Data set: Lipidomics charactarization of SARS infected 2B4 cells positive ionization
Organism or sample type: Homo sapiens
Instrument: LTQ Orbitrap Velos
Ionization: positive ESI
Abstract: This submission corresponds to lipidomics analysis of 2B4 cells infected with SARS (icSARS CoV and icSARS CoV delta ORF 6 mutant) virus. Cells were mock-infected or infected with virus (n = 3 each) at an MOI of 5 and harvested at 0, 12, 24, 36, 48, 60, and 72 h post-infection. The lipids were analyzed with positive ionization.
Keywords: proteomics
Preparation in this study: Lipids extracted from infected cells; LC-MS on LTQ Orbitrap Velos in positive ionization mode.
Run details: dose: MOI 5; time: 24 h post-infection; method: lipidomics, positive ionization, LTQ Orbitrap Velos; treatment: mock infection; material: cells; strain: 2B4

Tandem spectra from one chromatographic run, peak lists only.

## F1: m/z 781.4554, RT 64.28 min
strong (>30%): 389.4144 407.4185
medium (5-30%): 184.0175 340.0661 392.3127 393.2998 421.3184 509.4979 627.5707 640.6873 656.6772 721.5284 722.5110 763.8385 764.5934
weak (<5%): 185.0006 291.3192 319.3607 390.3469 420.4307 507.5822 508.5121 510.5404 521.5876 522.5315 523.5378 524.5153 535.5960 536.5855 538.4823 597.5336 598.5875 639.7002 657.6271 737.6122 762.7830

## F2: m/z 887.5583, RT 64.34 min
strong (>30%): 184.0726 283.0179
medium (5-30%): 185.0760 605.5471
weak (<5%): 95.0852 189.0076 203.0521 265.0074 265.2517 267.2672 280.3096 284.0199 287.2374 341.3032 627.5295 738.4494

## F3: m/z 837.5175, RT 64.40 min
strong (>30%): 445.4866 463.4596
medium (5-30%): 339.9931 652.5987 820.5428
weak (<5%): 184.0205 277.2844 291.2676 319.3071 333.3635 347.4169 349.3266 361.3830 464.0613 480.4963 651.6831 777.6407 778.6751 819.9308

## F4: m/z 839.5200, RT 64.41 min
strong (>30%): 445.4598 446.5245 447.4996 463.4668 464.5211 465.5004 654.5906 780.6635 822.4899
medium (5-30%): 184.0940 339.9714 341.0235 341.9529 551.5336 552.6060 563.6102 564.6020 565.6226 566.5560 653.6903 658.7538 659.7771 676.6926 677.6564 754.5881 779.6186 821.2907
weak (<5%): 235.9593 537.5846 538.5931 539.5321 579.7142 593.7097 655.6157 660.7328 792.5219

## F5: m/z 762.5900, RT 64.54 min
strong (>30%): 184.0165 577.5327
medium (5-30%): 185.0034 186.0589
weak (<5%): 378.3289 385.2877 621.6091 719.5359 744.7858

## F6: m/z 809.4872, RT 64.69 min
strong (>30%): 184.0288 417.4171 435.4628 537.5073 749.5715 750.5793
medium (5-30%): 185.0042 340.0059 509.5498 523.5120 524.5498 535.5046 536.5602 538.5153 549.5129 550.5558 551.7288 552.6159 563.5970 564.5765 625.6819 626.6477 628.7446 684.7052 685.7665 791.8124 792.5795
weak (<5%): 510.5178 521.4310 522.5729 578.6098 629.6605 655.6865 668.6552 751.5914 790.7869

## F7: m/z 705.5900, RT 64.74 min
strong (>30%): 184.0095
medium (5-30%): 579.3642 687.6726
weak (<5%): 185.0139 186.0748 453.2070 580.3726 705.5827

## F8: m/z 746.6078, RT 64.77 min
strong (>30%): 183.9903 605.5887
medium (5-30%): 703.4696
weak (<5%): 386.2026 563.6520 604.7499 606.6240 623.5412 704.4766 728.7239 729.6375

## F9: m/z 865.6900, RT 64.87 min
strong (>30%): 197.0607 783.6990 806.7532 833.7229 847.6835 848.4672
medium (5-30%): 198.0983 199.0641 463.5019 473.4984 491.5956 505.3941 509.3300 564.5986 565.5272 566.6608 577.5473 578.5688 592.6719 604.5432 612.6617 655.6583 667.7743 669.6788 680.7081 681.6967 715.6430 729.6516 741.6828 755.6909 769.6661 780.6666 795.6467 809.7530 822.6276 834.8994

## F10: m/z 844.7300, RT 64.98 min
strong (>30%): 547.4933 573.4994 599.5227 827.7408
medium (5-30%): 184.0185 521.4583 545.4856 549.5209 571.4871 575.5432 601.5323 603.5765 627.5504 659.6193 809.7542 826.6193
weak (<5%): 236.0425 285.2032 289.2411 311.2839 339.3430 459.2776 505.1956 506.3030 507.3979 519.5397 523.4953 524.5096 525.5160 559.4685 574.1221 577.5848 703.7665 729.5565 785.7529 828.3901

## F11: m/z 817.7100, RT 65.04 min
strong (>30%): 184.0396
medium (5-30%): 185.1183 552.5182 632.6241 703.5328 758.5535 759.6203 799.7395 800.6971 817.7212
weak (<5%): 235.9455 433.2563 495.5379 505.3655 506.2743 544.5715 545.5139 546.5912 548.5168 549.5391 550.5855 551.5807 565.2783 577.5742 578.5226 606.6978 631.6641 645.6008 676.6991 677.5989 686.5110 691.5959 774.5494 775.5054 781.9714 801.7095

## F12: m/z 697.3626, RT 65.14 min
strong (>30%): 323.3633 680.2892
medium (5-30%): 305.3246 311.2612 340.0479 573.5417 599.6356 679.0071
weak (<5%): 195.2018 209.1393 211.2482 223.1380 233.1955 235.2076 283.3429 293.2320 309.9597 312.3800 313.3301 322.0998 369.3396 385.3063 387.3445 412.8869 481.4442 551.6135 575.6271 577.6522 583.5466 597.0875 605.3534 612.5109 615.7275 638.6476 641.4926 686.6010

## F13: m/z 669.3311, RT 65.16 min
strong (>30%): 295.2584 650.7190 651.6953 652.3472
medium (5-30%): 283.3132 311.3714 340.0548 544.6335 545.5040
weak (<5%): 248.2541 255.2930 284.3512 297.1808 310.3569 312.2438 329.2925 351.4325 358.3981 383.4096 397.4237 519.1936 537.5746 563.7051 564.7811 571.6303 594.9039 601.1815 609.5939 613.4102 619.6969 632.8271 633.8289 634.6716 639.3511 660.7760 661.6035

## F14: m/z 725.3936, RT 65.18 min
strong (>30%): 351.3423 362.2731 364.2536 365.2387 666.6026 707.7631
medium (5-30%): 333.3611 339.9594 361.2438 519.4601 601.5367 627.5530 682.5244 706.7838 708.4563
weak (<5%): 266.2928 269.2606 270.2942 366.2831 484.3462 501.7943 542.6912 584.5972 600.6068 605.6639 665.3289 667.6608 681.4753 688.8492 709.4048 717.0132

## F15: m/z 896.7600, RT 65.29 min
strong (>30%): 550.5070 551.4916 879.7615
medium (5-30%): 549.5184 596.5044 597.4941 599.5189 601.5168 623.5135 625.5352 651.5442 861.8354
weak (<5%): 293.1657 294.1809 295.2509 311.2109 312.2078 313.2008 547.4750 552.3737 573.4901 575.5917 576.5519 577.5195 595.4794 622.5159 624.5385 627.5438 649.5342 650.5296 880.7098

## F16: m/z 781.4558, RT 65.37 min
strong (>30%): 389.3861 407.3870 496.4528 508.4616 509.4702 510.4657 535.4734 536.4979 721.4988 722.5231 764.5430
medium (5-30%): 184.0435 340.0468 390.3083 392.3168 393.3410 421.3137 481.4218 482.5024 495.4665 507.4461 521.4855 522.5456 523.5104 524.5087 537.4808 538.5667 550.5446 563.5543 564.5381 578.5262 598.5089 627.6727 640.6284 656.6768 763.8317

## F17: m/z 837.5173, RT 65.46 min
strong (>30%): 445.4587 463.4785 652.5769
medium (5-30%): 184.0065 339.9593 537.5042 563.5049 564.5929 565.6454 651.6040 777.6431 778.6732 819.8066 820.6431
weak (<5%): 185.0197 291.2969 319.3534 464.2421 536.5548 538.5814 549.5256 550.5200 551.5824 552.5434 566.5429 577.6660 578.6923 580.4410 583.4351 591.9342 653.7079 706.5775 749.5482 780.7822 781.7293 818.7705

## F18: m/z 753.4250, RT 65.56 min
strong (>30%): 361.2706 379.3372 392.2812 393.3090 735.6854
medium (5-30%): 339.9877 362.2598 364.2443 365.2258 389.3096 390.2993 612.5649 694.6832 734.9884 736.5681
weak (<5%): 184.1066 294.3220 295.2991 305.2505 363.4160 366.3199 391.3079 394.3802 481.4603 535.3967 536.5471 591.5068 613.3423 628.8149 629.5521 655.6134 697.7014 709.5806 710.6043 733.9659 738.3217

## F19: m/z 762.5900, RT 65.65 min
strong (>30%): 184.0060 577.5466
medium (5-30%): 184.9909 186.0019
weak (<5%): 378.2661 385.2687 621.6425 719.5675 744.6907

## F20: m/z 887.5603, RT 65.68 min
strong (>30%): 184.0725 283.0177
medium (5-30%): 605.5458
weak (<5%): 95.0851 97.1007 109.1004 121.1007 123.1168 135.1168 185.0760 203.0519 265.0072 281.1716 284.0213 341.3021 343.2631 443.2552 603.2933 603.4567 627.5295

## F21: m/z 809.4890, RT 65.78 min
strong (>30%): 184.0495 417.4617 435.4706 537.5308 749.5668 750.5745
medium (5-30%): 185.0166 340.0192 509.4844 510.5067 523.4891 524.4743 535.6072 536.5281 538.5674 549.4537 550.5206 551.5934 552.6677 563.5471 564.5116 625.6049 626.6105 628.6723 655.5435 790.7275 791.9390 792.5812
weak (<5%): 522.5104 562.6037 565.5594 578.5901 629.7470 668.7470 684.7805 685.8520

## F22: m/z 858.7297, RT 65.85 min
strong (>30%): 183.9964 549.5150 573.4804 587.5285 841.7696
medium (5-30%): 282.9746 535.5073 559.4726 561.5000 563.5721 575.5172 577.5561 585.4832 589.5018 599.5068 601.5560 603.5974 613.5961 673.6417 696.7833 717.6857 771.5159 799.6372 823.7379
weak (<5%): 509.5643 521.5363 545.5146 547.4495 571.5266 594.6057 617.5487 674.5999 800.6039 828.8220 840.6899 842.8167

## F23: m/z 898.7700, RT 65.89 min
strong (>30%): 881.7513
medium (5-30%): 549.5320 550.5253 551.5139 576.5370 577.5367 598.5134 599.5184 624.5497 625.5398 626.5490 627.5464 652.5932 653.5662
weak (<5%): 287.2907 295.2203 296.2244 313.2321 314.2333 369.3389 370.3398 575.5493 578.5102 579.5275 597.5362 600.5305 601.5465 623.5509 651.6106 863.8030 882.4550

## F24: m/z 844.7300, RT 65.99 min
strong (>30%): 523.4814 827.7497
medium (5-30%): 287.2005 571.5021 577.5563 599.5241
weak (<5%): 184.0163 203.1287 269.1829 285.1989 313.2384 524.1909 543.4742 545.4406 547.4963 549.4961 573.5116 575.5150 627.5573 659.6351 809.7174

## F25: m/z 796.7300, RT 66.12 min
strong (>30%): 496.4721 497.4598 522.5021 523.4937 524.5091 525.4886 550.5161 551.5208 579.5535
medium (5-30%): 183.9885 459.2370 495.4996 521.4939 537.5220 549.5162 577.5335 578.5502 655.6053 737.5569 779.7086
weak (<5%): 494.7762 509.4599 526.1852 552.5000 553.4654 738.6226 778.7158

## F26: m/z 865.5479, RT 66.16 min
strong (>30%): 473.4957 491.4994
medium (5-30%): 339.9509 848.5322
weak (<5%): 305.3483 319.3440 333.4089 347.4285 361.3762 375.3699 377.3987 389.4481 474.2332 492.5280 508.6899 780.6163 806.6760 847.7634

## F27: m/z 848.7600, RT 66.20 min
strong (>30%): 548.5281 549.5243 551.5366 575.5536 576.5750 577.5662 603.5750 831.8026
medium (5-30%): 547.5246 550.5254 574.5419 601.5807 602.5674 604.5466 605.5996 813.7881 830.7692
weak (<5%): 521.5471 522.5694 523.5790 545.4874 561.5652 563.5767 573.5209 578.5538 579.5618 589.5939 591.6291 592.6459 593.5962 621.5345 649.5822 663.6517 747.5405 789.6346 832.6732

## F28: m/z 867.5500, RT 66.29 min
strong (>30%): 473.5192 474.5237 475.5450 491.5114 492.5308 493.5369
medium (5-30%): 340.0461 340.9539 341.9552 782.6998 808.7386 849.5073 850.5266
weak (<5%): 184.1340 237.2804 279.3469 291.3275 319.3643 321.3817 335.3561 347.3333 349.3454 361.3967 376.4544 377.4222 391.3948 494.3054 537.6088 585.5637 593.5190 594.7291 607.6289 611.5559 625.5327 682.7758 807.7634

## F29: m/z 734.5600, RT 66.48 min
strong (>30%): 184.0071
medium (5-30%): 463.2668 701.5797 717.6259
weak (<5%): 185.1015 186.0394 406.3143 481.4289 496.4156 593.6783 716.5617 719.5856

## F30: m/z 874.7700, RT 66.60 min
strong (>30%): 575.5078 857.7698
medium (5-30%): 550.5298 551.5162 573.5168 574.5037 576.5130 577.5280 578.5071 579.5283 600.5214 601.5336 602.5394 603.5500 629.5486 839.7535
weak (<5%): 184.0427 549.5407 599.5082 604.5695 605.5535 619.5715 627.6073 628.6522 647.5223 689.7523 856.8754 858.5454 874.7617

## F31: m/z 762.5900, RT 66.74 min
strong (>30%): 184.0259 577.5533
medium (5-30%): 185.0178 186.0063
weak (<5%): 378.2226 621.6909 719.5791 744.6702 745.5979

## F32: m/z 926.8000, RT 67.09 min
strong (>30%): 909.8283
medium (5-30%): 576.5395 577.5503 578.5537 579.5446 580.5388 599.5999 603.5704 604.5923 605.5555 626.5535 627.5507 652.5641 653.5761 655.5804 891.7883
weak (<5%): 313.2839 550.5027 551.6105 575.5238 581.5220 602.7073 625.5659 628.5423 629.6237 645.5286 651.5487 654.5755 671.5027 680.6089 681.6076 908.8090 910.7745

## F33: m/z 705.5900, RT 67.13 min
strong (>30%): 184.0090
medium (5-30%): 579.3884 687.7046
weak (<5%): 184.9753 186.0691 453.2881

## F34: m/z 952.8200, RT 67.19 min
strong (>30%): 653.5763 935.8614
medium (5-30%): 603.5784 604.5864 605.5790 651.6039 652.5880 917.8333
weak (<5%): 295.3136 313.2384 314.3085 339.2761 340.2803 601.6022 602.5458 606.6512 625.6506 654.5892 655.6593 669.5558 671.6556 935.0406 936.8022 952.8173

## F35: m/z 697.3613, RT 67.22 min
strong (>30%): 323.2780 679.5986 680.3526
medium (5-30%): 305.3583 311.3066 312.3464 340.0153 573.5892 599.6165 641.4086 678.6820
weak (<5%): 139.1807 167.1217 222.1045 235.1313 283.3307 297.2813 307.3070 309.1851 310.3697 313.1105 368.2526 369.4308 387.1604 547.4363 561.3502 577.6979 591.9962 592.8175 597.2036 612.7211 637.2371 638.6254 659.1656 661.7805 685.2979

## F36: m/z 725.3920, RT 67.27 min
strong (>30%): 351.3412 364.2510 365.2684 666.5159 707.5151
medium (5-30%): 333.2979 339.9693 361.3477 362.2597 601.5386 627.5961 708.4487
weak (<5%): 251.2966 269.1779 270.1272 366.3249 469.2734 485.3038 542.6006 584.5386 599.6255 605.5608 667.3066 669.6459 681.4857 682.5980 695.2546 717.0222

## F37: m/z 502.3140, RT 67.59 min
strong (>30%): 485.3424
medium (5-30%): 264.2628 361.3498 415.2064 483.5554 484.3876
weak (<5%): 171.0056 172.1080 177.0380 233.1697 239.2564 247.2604 280.2865 281.0829 340.3907 389.3985 431.1617 442.4879 445.4247 446.2816 456.4805 459.4781 465.9195 467.2776 472.1686 473.3864 486.5269 494.0280

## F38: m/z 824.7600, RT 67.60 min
strong (>30%): 523.5350 524.5266 525.5061 549.5549 550.5364 551.5247 578.5670 579.5569
medium (5-30%): 552.5149 553.5407 577.5846 806.7991 807.7932
weak (<5%): 496.4731 521.4900 522.5107 526.1357 580.4255 606.5826 607.5909

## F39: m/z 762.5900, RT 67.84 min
strong (>30%): 184.0176 577.5264
medium (5-30%): 184.9896 185.9985
weak (<5%): 378.3072 385.2977 505.4514 506.3620 621.6149 719.5575 744.6301 745.6002

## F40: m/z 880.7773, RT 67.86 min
strong (>30%): 535.5344 597.5272 598.5180 599.5321 600.5473 623.5327 624.5396 863.8056
medium (5-30%): 575.5386 576.6262 577.6404 578.6762 579.5596 595.5993 596.6002 601.5781 602.5966 607.7019 609.5682 621.5850 625.5515 626.5624 821.6795
weak (<5%): 184.0789 240.2377 311.3093 571.5187 572.5579 603.5597 604.6528 605.5858 627.5430 651.5917 652.6291 793.6058
